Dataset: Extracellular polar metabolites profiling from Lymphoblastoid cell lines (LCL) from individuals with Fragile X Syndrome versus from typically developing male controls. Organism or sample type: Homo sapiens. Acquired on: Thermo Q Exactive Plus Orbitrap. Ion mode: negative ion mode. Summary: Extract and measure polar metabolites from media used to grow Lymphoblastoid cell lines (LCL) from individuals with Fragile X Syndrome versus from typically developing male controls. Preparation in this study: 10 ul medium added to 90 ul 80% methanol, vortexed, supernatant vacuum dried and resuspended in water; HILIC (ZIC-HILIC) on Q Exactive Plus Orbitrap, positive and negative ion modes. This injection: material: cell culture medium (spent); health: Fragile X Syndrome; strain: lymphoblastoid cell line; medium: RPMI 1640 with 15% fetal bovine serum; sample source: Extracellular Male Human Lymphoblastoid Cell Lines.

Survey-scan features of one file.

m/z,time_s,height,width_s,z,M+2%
370.108,281,5.4e4,21,-,-
92.994,281,4.7e4,7,-,-
477.982,281,4.6e4,27,-,-
233.093,282,1.0e5,28,-,-
319.598,282,7.9e4,19,-,-
117.020,283,1.9e5,6,-,-
162.055,283,8.7e4,47,-,-
170.046,283,8.3e4,27,-,-
174.041,283,7.5e4,19,-,-
195.067,283,7.0e4,20,-,-
208.062,283,6.7e4,14,-,-
114.037,283,4.9e4,19,-,-
231.100,283,4.9e4,4,-,-
131.060,283,4.9e4,7,-,-
188.082,283,4.6e4,14,-,-
197.057,283,4.3e4,9,-,-
296.100,283,9.6e4,18,-,-
231.088,283,4.5e4,6,-,-
164.057,284,1.0e5,27,-,-
163.039,284,8.6e4,20,-,-
374.088,284,5.4e4,36,-,-
196.028,286,2.1e5,17,-,-
130.050,286,1.5e5,29,-,-
211.976,286,6.8e4,10,-,-
158.126,286,6.3e4,6,-,-
109.076,286,4.8e4,10,-,-
342.097,286,2.9e5,59,2,-
135.044,287,1.3e5,24,-,-
184.960,287,8.2e4,158,-,-
231.006,287,5.7e4,4,-,-
123.030,288,6.9e4,21,-,-
226.035,288,6.0e4,16,-,-
214.109,288,5.4e4,7,-,-
82.960,288,4.6e4,9,-,-
169.061,290,2.3e5,19,-,-
136.891,290,1.2e5,68,-,-
176.071,290,1.2e5,52,-,-
114.055,290,5.7e4,20,-,-
93.044,290,5.6e4,9,-,-
126.055,291,7.1e4,29,-,-
149.082,291,5.9e4,17,-,-
207.088,291,5.8e4,13,-,-
607.224,291,5.6e4,33,-,-
152.082,291,5.5e4,7,-,-
145.069,291,5.4e4,11,-,-
141.030,291,5.3e4,6,-,-
72.008,291,5.2e4,13,-,-
124.039,291,4.7e4,6,-,-
107.060,291,4.5e4,6,-,-
134.894,293,3.0e5,70,-,-
187.081,293,6.3e4,14,-,-
123.066,293,4.9e4,6,-,-
168.041,293,4.9e4,7,-,-
123.038,293,4.4e4,13,-,-
112.003,293,4.3e4,10,-,-
199.098,293,4.2e4,6,-,-
84.027,294,6.7e4,20,-,-
234.872,294,5.4e4,21,-,-
185.117,294,4.6e4,6,-,-
147.044,296,2.5e5,16,-,-
117.020,296,2.4e5,14,-,-
263.023,296,2.4e5,15,1,3
144.029,296,1.8e5,17,-,-
306.058,296,1.4e5,13,-,-
116.070,296,1.2e5,26,-,-
238.002,296,7.5e4,17,-,-
126.019,296,6.6e4,14,-,-
108.044,296,6.5e4,20,-,-
316.013,296,6.0e4,16,-,-
227.068,296,5.9e4,19,-,-
215.057,296,5.7e4,9,-,-
279.084,296,5.5e4,16,-,-
115.920,297,2.0e5,13,-,-
100.932,297,1.7e5,14,-,-
99.924,297,1.0e5,21,-,-
150.022,297,1.0e5,13,-,-
243.062,297,8.8e4,14,-,-
218.068,297,8.3e4,20,-,-
138.019,297,6.4e4,16,-,-
170.071,297,5.4e4,11,-,-
196.903,297,4.8e4,11,-,-
220.007,297,4.8e4,6,-,-
410.157,297,4.3e4,7,-,-
308.074,297,1.3e5,11,-,-
379.097,297,8.1e4,32,-,-
272.883,298,1.2e5,22,-,-
102.055,298,9.5e4,29,-,-
244.084,298,9.0e4,22,-,-
146.046,298,7.4e4,11,-,-
106.036,298,7.4e4,13,-,-
189.089,298,6.9e4,16,-,-
121.059,298,6.8e4,26,-,-
186.067,298,6.3e4,14,-,-
249.948,298,5.9e4,14,-,-
74.992,298,5.8e4,33,-,-
385.071,298,4.8e4,10,1,30
92.994,298,4.6e4,6,-,-
245.078,300,2.5e5,13,1,-
187.073,300,9.4e4,17,-,-
351.133,300,9.0e4,13,1,-
